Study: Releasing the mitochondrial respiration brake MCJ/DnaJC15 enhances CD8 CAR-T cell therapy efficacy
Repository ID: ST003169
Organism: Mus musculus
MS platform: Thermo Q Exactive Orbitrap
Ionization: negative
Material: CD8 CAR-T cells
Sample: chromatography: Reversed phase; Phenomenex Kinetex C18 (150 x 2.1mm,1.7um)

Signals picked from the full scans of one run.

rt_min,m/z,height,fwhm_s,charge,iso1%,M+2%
2.05,395.247,4.7e5,2,-,-,-
2.05,960.545,4.6e5,12,1,49,-
2.05,377.299,4.3e5,5,-,-,-
2.05,461.249,4.3e5,4,-,-,-
2.05,664.384,3.7e5,13,1,40,-
2.05,850.489,3.4e5,8,-,-,-
2.05,648.388,3.2e5,9,-,-,-
2.05,706.394,3.1e5,11,-,-,-
2.05,844.498,2.9e5,16,1,48,-
2.05,419.229,2.4e5,15,-,-,-
2.05,788.436,2.0e5,14,-,-,-
2.05,674.367,1.7e5,8,-,-,-
2.05,225.150,1.7e5,9,-,-,-
2.05,560.299,1.3e5,6,-,-,-
2.05,946.530,5.5e5,13,-,-,-
2.05,704.378,5.1e5,6,-,-,-
2.05,291.160,4.8e5,4,-,-,-
2.05,656.378,3.9e5,10,1,47,-
2.05,636.352,3.9e5,11,1,36,-
2.05,167.108,3.7e5,6,-,-,-
2.05,884.493,2.9e5,7,-,-,-
2.05,623.340,2.9e5,8,-,-,-
2.05,251.129,2.2e5,14,-,-,-
2.05,489.279,1.9e5,1,-,-,-
2.05,466.294,1.7e5,3,-,-,-
2.05,319.155,1.6e5,11,-,-,-
2.05,560.336,1.4e5,6,-,-,-
2.05,385.223,1.3e5,4,-,-,-
2.06,669.382,3.6e5,7,-,-,-
2.06,777.439,3.2e5,15,-,-,-
2.06,818.591,2.5e5,18,-,-,-
2.06,681.382,2.0e5,7,-,-,-
2.06,674.404,2.0e5,7,-,-,-
2.06,949.548,1.5e5,5,-,-,-
2.06,347.171,1.3e5,1,-,-,-
2.06,166.994,1.2e5,4,-,-,-
2.06,842.483,4.6e5,15,-,-,-
2.06,634.336,4.4e5,7,-,-,-
2.06,463.302,4.3e5,7,-,-,-
2.06,383.175,4.2e5,15,-,-,-
2.06,816.576,3.4e5,14,-,-,-
2.06,620.357,3.4e5,12,-,-,-
2.06,787.533,2.9e5,11,-,-,-
2.06,439.274,2.7e5,2,-,-,-
2.06,474.234,2.5e5,3,-,-,-
2.06,938.555,2.5e5,14,-,-,-
2.06,814.524,2.2e5,10,-,-,-
2.06,461.751,2.1e5,6,-,-,-
2.06,536.299,1.7e5,4,-,-,-
2.06,830.592,1.5e5,15,-,-,-
2.06,534.320,1.5e5,12,-,-,-
2.06,179.071,1.5e5,3,-,-,-
2.06,834.476,1.3e5,4,-,-,-
2.06,137.024,1.1e5,3,-,-,-
2.06,759.501,2.9e5,10,-,-,-
2.06,886.509,2.6e5,14,-,-,-
2.06,763.423,2.2e5,10,-,-,-
2.06,875.512,2.2e5,11,-,-,-
2.06,732.409,1.9e5,12,-,-,-
2.06,688.383,1.8e5,12,-,-,-
2.06,477.359,1.4e5,4,-,-,-
2.06,550.315,1.3e5,13,-,-,-
2.07,166.051,3.4e5,4,-,-,-
2.07,695.397,2.7e5,9,-,-,-
2.07,125.097,1.9e5,5,-,-,-
2.07,366.218,1.5e5,2,-,-,-
2.07,115.040,1.3e5,4,-,-,-
2.07,678.399,3.1e5,11,-,-,-
2.07,237.150,2.0e5,11,-,-,-
2.07,375.278,1.6e5,3,-,-,-
2.07,245.118,1.3e5,3,-,-,-
2.08,245.155,2.8e5,9,-,-,-
2.08,709.413,2.3e5,8,-,-,-
2.08,155.108,2.1e5,5,-,-,-
2.08,247.170,2.1e5,6,-,-,-
2.08,734.425,2.0e5,13,-,-,-
2.08,824.473,2.0e5,10,-,-,-
2.08,817.579,1.8e5,14,-,-,-
2.08,361.223,1.5e5,2,-,-,-
2.08,215.051,1.4e5,2,-,-,-
2.08,242.056,1.3e5,3,-,-,-
2.08,906.534,2.3e5,12,1,57,-
2.08,944.550,2.0e5,13,-,-,-
2.08,794.446,1.8e5,13,-,-,-
2.09,295.155,3.8e5,4,-,-,-
2.09,285.065,1.9e5,4,-,-,-
2.09,930.534,1.8e5,14,-,-,-
2.09,281.176,1.8e5,5,-,-,-
2.09,111.045,1.4e5,3,-,-,-
2.09,860.493,2.7e5,14,1,56,-
2.09,616.362,2.5e5,13,-,-,-
2.09,567.350,2.1e5,5,-,-,-
2.09,391.197,2.1e5,4,-,-,-
2.09,421.148,2.0e5,16,-,-,-
2.09,832.478,1.9e5,8,-,-,-
2.09,851.491,1.7e5,12,-,-,-
2.09,618.341,1.6e5,4,-,-,-
2.09,135.895,1.1e5,3,-,-,-
2.10,191.108,4.3e5,9,-,-,-
2.10,622.373,3.5e5,8,-,-,-
2.10,259.137,1.7e5,2,-,-,-
2.10,908.514,1.1e5,5,-,-,-
2.10,287.223,4.2e5,3,-,-,-
2.10,431.221,2.6e5,2,-,-,-
2.10,785.517,1.5e5,9,-,-,-
2.10,283.192,5.7e5,4,1,25,-
2.10,357.228,2.5e5,5,-,-,-
2.10,458.240,1.9e5,3,-,-,-
2.10,742.414,1.2e5,4,-,-,-
2.11,393.228,3.8e5,2,-,-,-
2.11,405.268,3.0e5,15,-,-,-
2.11,868.498,2.9e5,14,-,-,-
2.11,810.529,2.8e5,14,-,-,-
2.11,535.349,2.2e5,3,-,-,-
2.11,181.123,1.8e5,11,-,-,-
2.11,809.518,1.6e5,8,-,-,-
2.11,732.482,1.6e5,9,-,-,-
2.11,341.161,1.3e5,2,-,-,-
2.11,566.347,4.1e5,15,-,-,-
2.11,559.440,3.8e5,3,1,46,-
2.11,920.550,2.8e5,12,-,-,-
2.11,389.292,2.3e5,7,-,-,-
2.11,791.454,2.2e5,14,-,-,-
2.11,468.269,2.1e5,2,-,-,-
2.11,803.564,2.0e5,16,-,-,-
2.11,702.399,2.0e5,12,-,-,-
2.11,315.254,1.8e5,4,-,-,-
2.11,212.075,1.8e5,2,-,-,-
2.11,746.425,1.6e5,11,-,-,-
2.11,375.257,1.3e5,4,-,-,-
2.11,163.076,1.2e5,2,-,-,-
2.12,421.263,2.3e5,16,-,-,-
2.12,251.165,2.0e5,8,-,-,-
2.12,286.211,1.8e5,3,-,-,-
2.12,235.170,1.5e5,2,-,-,-
2.12,455.267,1.4e5,18,-,-,-
2.12,890.504,1.3e5,5,-,-,-
2.12,287.187,1.3e5,4,-,-,-
2.12,726.544,1.3e5,3,-,-,-
2.12,556.353,6.1e5,7,-,-,-
2.12,786.529,5.3e5,12,-,-,-
2.12,195.139,5.2e5,3,-,-,-
2.12,247.134,4.7e5,19,-,-,-
2.12,180.067,3.9e5,3,-,-,-
2.12,874.509,3.7e5,10,-,-,-
2.12,870.514,3.0e5,7,-,-,-
2.12,852.504,2.9e5,31,-,-,-
2.12,876.524,2.7e5,15,-,-,-
2.12,802.451,2.4e5,8,-,-,-
2.12,309.280,2.1e5,14,-,-,-
2.12,843.486,2.1e5,15,-,-,-
2.12,375.277,2.0e5,3,-,-,-
2.12,808.513,1.8e5,9,-,-,-
2.12,469.283,1.7e5,21,-,-,-
2.12,844.607,1.5e5,12,-,-,-
2.12,816.467,1.4e5,10,-,-,-
2.12,471.261,1.4e5,3,-,-,-
2.12,846.512,1.4e5,2,-,-,-
2.12,139.040,1.3e5,4,-,-,-
2.12,945.554,1.3e5,3,-,-,-
2.12,391.270,1.1e5,2,-,-,-
2.12,776.544,1.1e5,3,-,-,-
2.12,874.470,9.3e4,5,-,-,-
2.12,181.087,9.2e4,3,-,-,-
2.13,357.123,6.1e5,13,-,-,-
2.13,826.489,3.5e5,13,1,60,-
2.13,205.123,3.1e5,16,-,-,-
2.13,784.513,3.0e5,19,-,-,-
2.13,311.186,2.2e5,14,-,-,-
2.13,720.410,2.1e5,11,-,-,-
2.13,818.482,1.9e5,12,-,-,-
2.13,327.075,4.9e5,4,-,-,-
2.13,343.089,3.9e5,4,-,-,-
2.13,385.260,1.5e5,6,-,-,-
2.13,716.414,1.4e5,5,-,-,-
2.13,244.200,1.4e5,3,-,-,-
2.13,536.299,1.3e5,3,-,-,-
2.13,335.150,1.0e5,5,-,-,-
2.13,612.261,9.6e4,2,-,-,-
2.14,251.060,5.4e5,4,-,-,-
2.14,341.233,4.0e5,4,-,-,-
2.14,443.196,2.7e5,14,-,-,-
2.14,357.247,2.5e5,15,-,-,-
2.14,375.309,2.5e5,2,-,-,-
2.14,366.168,2.4e5,14,-,-,-
2.14,367.161,2.2e5,17,-,-,-
2.14,532.299,1.5e5,6,-,-,-
2.14,611.381,1.3e5,3,-,-,-
2.14,562.351,1.3e5,4,-,-,-
2.14,109.030,1.2e5,2,-,-,-
2.14,557.356,1.6e5,5,-,-,-
2.14,746.507,1.4e5,8,-,-,-
2.14,952.540,1.1e5,4,-,-,-
2.15,326.077,6.2e5,4,-,-,-
2.15,696.410,3.4e5,8,-,-,-
2.15,473.218,2.0e5,2,-,-,-
2.15,161.046,1.4e5,3,-,-,-
2.15,629.366,8.7e4,1,-,-,-
2.15,790.451,4.6e5,16,-,-,-
2.15,375.309,2.4e5,1,-,-,-
2.15,910.553,1.5e5,8,-,-,-
2.15,408.269,1.5e5,3,-,-,-
2.15,115.076,1.3e5,5,-,-,-
2.15,802.487,1.3e5,4,-,-,-
2.15,219.103,1.3e5,2,-,-,-
2.15,531.305,1.3e5,2,-,-,-
2.15,137.024,1.2e5,3,-,-,-
2.15,771.518,1.1e5,2,-,-,-
2.15,653.387,3.3e5,9,-,-,-
2.15,297.207,1.7e5,8,-,-,-
2.15,942.535,1.4e5,10,-,-,-
2.15,945.554,1.0e5,2,-,-,-
2.16,241.181,6.3e5,7,-,-,-
2.16,83.058,5.5e5,5,-,-,-
2.16,586.352,4.9e5,8,-,-,-
2.16,207.139,4.2e5,3,-,-,-
2.16,422.257,3.9e5,2,-,-,-
2.16,403.252,3.4e5,16,-,-,-
2.16,410.222,3.3e5,2,-,-,-
2.16,371.138,2.7e5,14,-,-,-
2.16,227.202,2.7e5,7,-,-,-
2.16,405.304,1.9e5,12,-,-,-
2.16,834.493,1.5e5,3,-,-,-
2.16,351.217,1.5e5,6,-,-,-
2.16,928.519,1.4e5,7,-,-,-
2.16,560.336,1.4e5,4,-,-,-
2.16,662.367,1.2e5,4,-,-,-
2.16,371.244,3.9e5,4,-,-,-
2.16,419.151,3.6e5,21,-,-,-
2.16,625.356,3.5e5,7,-,-,-
2.16,371.066,2.4e5,2,-,-,-
2.16,267.197,2.0e5,4,-,-,-
2.16,904.519,1.9e5,12,-,-,-
2.16,277.184,1.7e5,9,-,-,-
2.16,537.331,1.6e5,6,-,-,-
2.16,921.553,1.4e5,9,-,-,-
2.16,293.176,1.0e5,4,-,-,-
2.17,740.436,5.4e5,6,1,47,-
2.17,375.277,3.2e5,3,-,-,-
2.17,389.293,3.0e5,4,-,-,-
2.17,642.378,2.1e5,10,-,-,-
2.17,459.202,1.6e5,4,-,-,-
2.17,222.077,1.6e5,2,-,-,-
2.17,181.051,1.6e5,6,-,-,-
2.17,665.386,1.3e5,1,-,-,-
2.17,871.517,9.8e4,3,-,-,-
2.17,243.160,5.1e5,3,-,-,-
2.17,463.328,4.6e5,3,-,-,-
2.17,256.200,4.4e5,3,-,-,-
2.17,194.082,4.3e5,3,-,-,-
2.17,299.223,3.7e5,3,-,-,-
2.17,435.239,2.4e5,3,-,-,-
2.17,231.139,2.1e5,14,-,-,-
2.17,431.229,1.2e5,3,-,-,-
2.17,329.161,1.2e5,2,-,-,-
2.17,335.296,1.2e5,5,-,-,-
2.17,355.249,1.1e5,4,-,-,-
2.18,311.223,4.1e5,8,-,-,-
2.18,279.160,3.4e5,3,-,-,-
2.18,530.302,3.2e5,14,-,-,-
2.18,253.181,3.0e5,3,-,-,-
2.18,169.123,2.0e5,5,-,-,-
2.18,219.139,1.3e5,9,-,-,-
2.18,319.192,4.8e5,4,-,-,-
2.18,360.276,1.8e5,2,-,-,-
2.18,585.492,1.6e5,2,-,-,-
2.18,471.262,1.1e5,4,-,-,-
2.18,907.538,9.8e4,3,-,-,-
2.18,165.056,9.7e4,1,-,-,-
2.19,277.181,6.3e5,3,-,-,-
2.19,639.371,5.4e5,12,-,-,-
2.19,401.255,9.3e4,4,-,-,-
2.19,488.422,4.3e5,3,-,-,-
2.19,900.524,1.2e5,2,-,-,-
2.19,147.959,9.1e4,2,-,-,-
2.19,587.355,1.6e5,9,-,-,-
2.19,866.519,8.2e4,1,-,-,-
2.20,316.908,2.5e5,2,-,-,-
2.20,417.268,2.4e5,14,-,-,-
2.20,253.145,2.2e5,3,-,-,-
2.20,361.278,1.6e5,4,-,-,-
2.20,254.140,1.2e5,1,-,-,-
2.20,329.270,1.2e5,3,-,-,-
2.20,301.181,1.1e5,2,-,-,-
2.20,738.420,1.1e5,3,-,-,-
2.21,430.871,5.5e5,2,-,-,-
2.21,474.879,5.2e5,2,-,-,-
2.21,318.905,3.3e5,2,-,-,-
2.21,478.873,1.9e5,2,-,-,-
2.21,320.902,1.9e5,1,-,-,-
2.21,378.301,1.7e5,7,-,-,-
2.21,97.328,1.5e5,6,-,-,-
2.21,430.108,1.2e5,7,-,-,-
2.21,476.876,4.7e5,2,-,-,-
2.21,193.123,4.6e5,6,-,-,-
2.21,579.358,3.5e5,10,-,-,-
2.21,432.868,2.8e5,2,-,-,-
2.21,521.387,2.7e5,6,-,-,-
2.21,472.882,2.7e5,2,-,-,-
2.21,407.283,2.3e5,8,-,-,-
2.21,488.895,2.1e5,2,-,-,-
2.21,918.536,2.1e5,9,-,-,-
2.21,354.203,2.0e5,12,-,-,-
2.21,99.045,1.5e5,2,-,-,-
2.21,574.451,1.4e5,1,-,-,-
2.21,490.892,1.3e5,2,-,-,-
2.21,640.374,1.2e5,4,-,-,-
2.21,137.024,1.2e5,2,-,-,-
2.21,435.278,1.0e5,2,-,-,-
2.22,580.362,5.8e5,13,1,41,-
2.22,403.289,5.5e5,14,-,-,-
2.22,353.207,4.4e5,11,-,-,-
2.22,375.309,3.6e5,6,-,-,-
2.22,612.367,3.0e5,8,1,31,-
2.22,339.236,2.3e5,15,-,-,-
2.22,381.195,2.3e5,11,-,-,-
2.22,270.216,1.8e5,3,-,-,-
2.22,666.399,1.7e5,6,-,-,-
2.22,309.207,1.6e5,6,-,-,-
2.22,295.191,1.3e5,6,-,-,-
2.22,109.030,1.2e5,3,-,-,-
2.22,501.220,1.1e5,3,-,-,-
2.22,378.250,5.5e5,3,1,27,-
2.22,611.402,2.0e5,4,-,-,-
2.22,452.295,1.3e5,8,-,-,-
2.22,161.046,1.2e5,3,-,-,-
2.22,531.306,1.2e5,3,-,-,-
2.22,185.118,1.1e5,5,-,-,-
2.22,327.254,1.0e5,2,-,-,-
2.23,426.877,4.4e5,2,-,-,-
2.23,391.289,4.0e5,13,1,28,-
2.23,389.292,3.6e5,5,-,-,-
2.23,848.446,2.1e5,16,-,-,-
2.23,293.140,2.1e5,2,-,-,-
2.23,343.267,2.0e5,19,-,-,-
2.23,93.824,1.9e5,13,-,-,-
2.23,415.270,1.5e5,6,-,-,-
2.23,359.244,1.5e5,12,-,-,-
2.23,808.477,1.2e5,7,-,-,-
2.23,100.934,9.1e4,4,-,-,-
2.23,564.384,5.9e5,3,-,-,-
2.23,303.181,5.7e5,3,-,-,-
2.23,515.359,2.8e5,2,-,-,-
2.23,450.298,2.7e5,6,-,-,-
2.23,752.509,2.2e5,2,-,-,-
2.23,208.098,2.2e5,2,-,-,-
2.23,731.569,2.1e5,2,-,-,-
2.23,65.275,2.1e5,2,-,-,-
2.23,636.388,2.1e5,8,-,-,-
2.23,419.283,1.8e5,11,-,-,-
2.23,395.353,1.7e5,10,-,-,-
2.23,665.449,1.6e5,2,-,-,-
2.23,299.044,1.4e5,3,-,-,-
2.23,702.399,1.3e5,2,-,-,-
2.23,742.539,1.2e5,4,-,-,-
2.23,421.299,1.1e5,6,-,-,-
2.24,367.223,2.0e5,18,-,-,-
2.24,287.165,1.9e5,15,-,-,-
2.24,557.321,1.8e5,11,-,-,-
2.24,356.089,1.5e5,7,-,-,-
2.24,241.217,1.5e5,2,-,-,-
2.24,404.292,1.5e5,9,-,-,-
2.24,227.129,1.1e5,3,-,-,-
2.24,271.192,8.9e4,2,-,-,-
2.24,306.197,5.8e5,14,-,-,-
2.24,353.228,3.4e5,3,-,-,-
2.24,368.219,1.5e5,6,-,-,-
2.24,279.197,1.3e5,2,-,-,-
2.24,811.496,1.2e5,5,-,-,-
2.24,139.040,1.1e5,4,-,-,-
2.24,634.372,1.1e5,2,-,-,-
2.24,307.195,5.7e5,16,-,-,-
2.24,183.139,2.5e5,3,-,-,-
2.25,412.172,3.6e5,11,1,32,-
2.25,449.255,3.2e5,4,-,-,-
2.25,455.276,1.2e5,2,-,-,-
2.25,167.071,1.1e5,2,-,-,-
2.25,283.259,8.5e4,3,-,-,-
2.25,325.239,2.2e5,2,-,-,-
2.25,589.469,2.1e5,11,-,-,-
2.25,623.347,2.0e5,2,-,-,-
2.25,597.022,1.5e5,2,-,-,-
2.25,732.571,1.3e5,2,-,-,-
2.25,373.259,1.1e5,5,-,-,-
2.25,297.171,7.5e4,2,-,-,-
2.26,477.344,3.8e5,3,-,-,-
2.26,417.108,3.5e5,4,-,-,-
2.26,502.438,2.9e5,4,-,-,-
2.26,521.398,2.7e5,5,-,-,-
2.26,597.368,2.3e5,16,-,-,-
2.26,576.331,1.3e5,1,-,-,-
2.26,373.278,1.2e5,7,-,-,-
2.26,830.591,1.0e5,7,-,-,-
2.26,836.508,1.0e5,4,-,-,-
2.26,451.292,5.3e5,14,-,-,-
2.26,389.293,4.2e5,4,-,-,-
2.26,847.443,3.8e5,8,-,-,-
2.26,426.187,2.3e5,19,-,-,-
2.26,509.261,2.2e5,14,-,-,-
2.26,313.181,1.4e5,2,-,-,-
